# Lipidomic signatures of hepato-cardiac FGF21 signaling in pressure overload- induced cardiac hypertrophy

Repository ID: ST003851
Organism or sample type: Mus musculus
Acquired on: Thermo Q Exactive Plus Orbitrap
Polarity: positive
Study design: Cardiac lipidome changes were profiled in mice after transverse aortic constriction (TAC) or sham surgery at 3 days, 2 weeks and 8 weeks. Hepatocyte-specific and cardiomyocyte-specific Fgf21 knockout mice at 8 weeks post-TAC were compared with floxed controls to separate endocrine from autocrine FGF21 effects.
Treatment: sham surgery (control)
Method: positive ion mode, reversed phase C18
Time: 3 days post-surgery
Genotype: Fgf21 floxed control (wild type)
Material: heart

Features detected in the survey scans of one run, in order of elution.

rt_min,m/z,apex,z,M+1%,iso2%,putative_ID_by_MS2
14.92,1491.0026,5.2e6,1,89,-,
14.92,650.5220,3.1e6,1,19,-,
14.96,573.4875,6.7e6,1,39,-,
14.96,1440.9887,6.4e6,1,85,41,
14.96,1423.9621,4.0e6,1,90,39,
14.96,1473.9743,3.0e6,1,95,-,
14.96,828.6859,2.3e6,-,-,-,
14.96,1008.8015,2.0e6,1,80,-,
14.99,599.5030,2.7e8,1,44,-,
14.99,1467.0038,1.3e8,1,89,43,
14.99,1449.9777,7.8e7,1,92,42,
14.99,966.7527,1.7e7,1,67,-,TG 60:13; C63H96O6 [M+NH4]+
14.99,1042.7836,1.6e7,1,77,-,
14.99,1016.7681,8.3e6,1,63,-,C67H98O6 [M+NH4]+
14.99,602.5099,3.3e6,-,-,-,
14.99,966.7286,2.7e6,1,61,-,
14.99,617.5121,2.3e6,1,43,-,
14.99,337.2726,2.2e6,1,25,-,C21H37O3+
14.99,1471.9574,2.2e6,1,82,-,
14.99,890.7220,2.1e6,1,60,-,
15.03,916.7375,8.3e6,1,61,-,
15.03,940.7373,6.4e6,1,64,104,
15.06,942.7526,3.4e7,1,70,-,
15.06,882.7323,3.0e7,-,-,-,
15.06,625.5184,1.7e7,1,45,-,C41H69O4+
15.06,1493.0177,1.3e7,1,81,-,
15.06,1475.9910,9.7e6,1,94,-,
15.06,984.8013,5.2e6,1,71,-,
15.06,1012.8305,4.4e6,1,69,-,
15.06,649.5192,3.9e6,-,-,-,
15.06,1026.8468,2.1e6,1,66,-,
15.06,1499.9905,2.1e6,-,-,-,
15.10,992.7623,1.3e8,1,60,5,TG 62:14; C65H98O6 [M+NH4]+
15.10,1034.8158,1.4e7,1,77,-,
15.10,1062.8461,1.1e7,1,79,-,
15.10,1020.7979,7.8e6,1,72,-,
15.10,1076.8620,5.7e6,1,79,-,
15.10,1048.8303,2.1e6,1,77,-,
15.13,1018.7845,8.1e6,1,81,-,
15.13,1044.7964,6.1e6,1,78,-,
15.13,992.7460,2.2e6,1,82,-,
15.17,816.7069,5.4e6,1,56,-,
15.17,866.7227,3.0e6,1,60,-,TG 52:7; C55H92O6 [M+NH4]+
15.20,1443.0039,3.8e6,1,93,45,
15.20,575.5028,2.8e6,1,37,-,
15.20,1425.9774,2.6e6,1,83,38,
15.20,840.7069,2.1e6,-,-,-,TG 50:6; C53H90O6 [M+NH4]+
15.24,994.7835,9.2e7,1,68,27,
15.24,601.5172,7.3e7,1,39,9,
15.24,1469.0190,6.1e7,1,89,42,
15.24,968.7686,5.4e7,1,69,-,TG 60:12; C63H98O6 [M+NH4]+
15.24,1451.9926,4.0e7,1,88,40,
15.24,918.7535,3.9e7,1,65,-,
15.24,1036.8317,1.0e7,1,79,-,
15.24,1064.8622,9.1e6,1,71,27,
15.24,842.7227,9.0e6,1,55,16,TG 50:5; C53H92O6 [M+NH4]+
15.24,918.7326,6.2e6,1,80,-,
15.24,1010.8161,5.4e6,1,73,-,
15.24,960.8006,5.3e6,1,68,-,
15.24,1078.8780,4.3e6,1,73,-,
15.24,996.7667,4.3e6,-,-,-,
15.24,1023.8181,4.2e6,-,-,-,
15.24,1052.8621,2.3e6,1,70,-,
15.27,892.7382,2.9e7,1,62,4,TG 54:8; C57H94O6 [M+NH4]+
15.27,868.7383,2.7e7,1,60,18,
15.27,942.7530,2.5e7,1,65,53,
15.27,627.5340,1.1e7,1,44,10,
15.27,1478.0069,7.8e6,1,93,45,
15.27,1495.0334,7.6e6,1,73,31,
15.27,942.7305,4.4e6,1,75,-,
15.27,910.7852,4.3e6,1,61,24,
15.27,934.7844,4.3e6,1,68,-,
15.31,894.7520,1.2e8,1,51,16,
15.31,936.8012,1.4e7,1,62,22,
15.31,945.7506,1.3e7,-,-,-,
15.31,964.8306,1.2e7,1,68,24,
15.31,1020.8001,8.4e6,1,73,-,
15.31,978.8467,6.6e6,1,67,-,
15.31,950.8159,2.0e6,1,65,-,C61H108NO6+
15.34,944.7658,4.1e8,1,58,4,TG 58:10; C61H98O6 [M+NH4]+
15.34,1014.8469,2.7e7,1,73,-,
15.34,986.8160,2.6e7,1,67,-,
15.34,1028.8627,1.5e7,1,68,-,
15.34,1000.8305,4.4e6,1,66,-,
15.34,986.7922,4.0e6,1,71,-,
15.38,968.7692,9.1e7,1,70,9,
15.38,994.7841,3.5e7,1,73,-,TG 62:13; C65H100O6 [M+NH4]+
15.38,1010.8159,7.1e6,1,80,-,
15.38,1038.8471,6.4e6,1,79,-,
15.38,994.7603,5.3e6,1,74,-,
15.38,1052.8628,4.1e6,1,67,-,
15.38,1036.8320,2.5e6,1,79,22,
15.38,1046.8137,2.4e6,1,75,-,
15.38,936.7792,2.1e6,-,-,-,
15.41,880.7165,6.6e7,1,61,21,
15.41,863.6912,3.3e7,1,69,-,
15.41,197.0805,8.9e6,-,-,-,C10H13O4+
15.41,968.7469,6.4e6,-,-,-,
15.41,923.7657,4.9e6,-,-,-,
15.44,601.5189,5.0e7,1,42,8,C39H70O5 [M+H-H2O]+
15.44,1471.0344,2.2e7,1,91,40,
15.44,1454.0079,1.4e7,1,86,42,
15.44,906.7546,6.0e6,1,61,86,
15.44,792.7077,5.9e6,1,51,-,
15.44,1445.0198,3.6e6,1,91,-,
15.44,575.5029,3.1e6,1,39,-,C37H67O4+
15.44,1427.9927,2.3e6,1,100,38,
15.48,946.7786,2.3e8,1,40,15,
15.48,920.7692,1.4e8,1,64,21,
15.48,1016.8626,1.6e7,1,71,24,
15.48,988.8319,1.4e7,1,71,-,
15.48,818.7236,1.3e7,1,54,-,
15.48,962.8164,9.9e6,1,66,-,
15.48,1030.8784,8.2e6,1,74,27,
15.48,975.8187,5.6e6,1,45,21,
15.48,932.7701,4.7e6,1,64,-,TG 57:9; C60H98O6 [M+NH4]+
15.48,1480.0232,3.8e6,1,103,40,
15.48,1005.8664,3.1e6,-,-,-,
15.48,1497.0496,2.9e6,1,62,28,
15.48,1002.8471,2.7e6,1,83,-,
15.48,988.8076,2.4e6,-,-,-,
15.51,970.7841,7.9e7,1,69,-,TG 60:11; C63H100O6 [M+NH4]+
15.51,844.7386,6.2e7,1,56,15,TG 50:4; C53H94O6 [M+NH4]+
15.51,996.7999,4.7e7,1,74,-,TG 62:12; C65H102O6 [M+NH4]+
15.51,971.7662,9.7e6,-,-,-,
15.51,996.7760,8.0e6,1,70,-,
15.51,921.7505,7.8e6,-,-,-,
15.51,914.8161,7.3e6,1,62,20,
15.51,920.7487,6.8e6,-,-,-,
15.51,886.7859,6.7e6,1,60,22,
15.51,1012.8310,6.2e6,1,73,-,
15.51,1040.8626,5.4e6,1,74,-,
15.51,945.7505,4.8e6,-,-,-,
15.51,1022.8158,4.3e6,-,-,-,
15.51,895.7379,3.5e6,-,-,-,
15.51,1054.8786,3.2e6,1,74,-,
15.51,928.8320,3.2e6,1,65,-,
15.51,629.5505,2.6e6,1,41,-,
15.51,1066.8789,2.6e6,1,75,30,
15.55,868.7394,1.3e7,1,58,47,
15.55,912.8008,8.5e6,1,61,-,
15.58,896.7640,7.8e8,1,55,11,
15.58,870.7543,9.4e7,1,57,18,
15.58,966.8467,4.9e7,1,68,-,
15.58,938.8157,3.1e7,1,70,24,
15.58,980.8625,2.1e7,-,-,-,
15.58,966.8218,1.1e7,-,-,-,
15.58,938.7934,7.0e6,1,72,22,
15.58,952.8311,6.9e6,1,69,-,
15.58,937.7978,5.7e6,-,-,-,
15.58,980.8357,4.5e6,-,-,-,
15.58,982.8694,4.3e6,-,-,-,
15.58,901.7249,3.6e6,-,-,-,
15.58,969.8569,2.7e6,-,-,-,
15.58,968.8272,2.6e6,-,-,-,
15.58,910.7845,2.0e6,-,-,-,
15.61,920.7656,4.4e8,1,51,-,
15.61,946.7821,1.9e8,1,72,10,
15.61,947.7663,4.4e7,1,41,-,
15.61,990.8471,2.8e7,1,67,-,
15.61,1016.8626,1.8e7,1,67,-,
15.61,962.8159,1.7e7,1,66,-,
15.61,1004.8628,1.1e7,1,76,-,
15.61,961.7973,3.5e6,1,67,38,
15.61,1016.8362,3.0e6,1,63,74,
15.61,925.7251,2.7e6,-,-,-,
15.65,972.7995,3.7e7,1,72,-,
15.65,988.8321,1.2e7,1,72,40,
15.65,1030.8783,7.5e6,1,68,-,
15.65,972.7760,6.3e6,1,67,-,
15.65,832.7388,2.3e6,1,58,-,TG 49:3; C52H94O6 [M+NH4]+
15.65,1042.8787,2.2e6,1,71,-,
15.65,951.7398,2.1e6,1,74,-,
15.65,1002.8477,2.0e6,1,75,88,
15.65,988.8076,2.0e6,-,-,-,
15.68,858.7546,1.4e7,1,57,16,TG 51:4; C54H96O6 [M+NH4]+
15.68,1022.8155,7.0e6,1,70,-,C67H108NO6+
15.68,577.5186,3.3e6,1,37,-,C37H69O4+
15.68,1015.8506,2.6e6,-,-,-,
15.68,603.5348,2.0e6,1,46,-,
15.68,1056.8930,1.9e6,1,70,-,
15.68,1447.0349,1.9e6,1,85,44,
15.72,996.7998,2.2e7,1,71,10,C63H107NNaO6+
15.72,884.7702,1.3e7,1,58,17,
15.72,996.7750,4.3e6,1,79,-,
15.72,882.7552,3.2e6,1,58,-,
15.75,922.7829,3.2e8,1,59,19,
15.75,948.7951,1.7e8,1,59,24,
15.75,949.7809,2.2e7,1,71,12,
15.75,992.8621,1.9e7,1,67,25,
15.75,964.8313,1.6e7,1,70,-,
15.75,1018.8782,1.4e7,1,76,29,
15.75,1006.8782,9.7e6,1,70,24,
15.75,794.7234,8.6e6,-,-,-,
15.75,908.7704,7.5e6,1,61,-,
15.75,1032.8935,6.9e6,1,73,31,
15.75,896.7510,4.7e6,-,-,-,
15.75,977.8347,4.0e6,1,81,-,
15.75,992.8359,2.9e6,1,73,-,
15.75,927.7408,2.9e6,-,-,-,
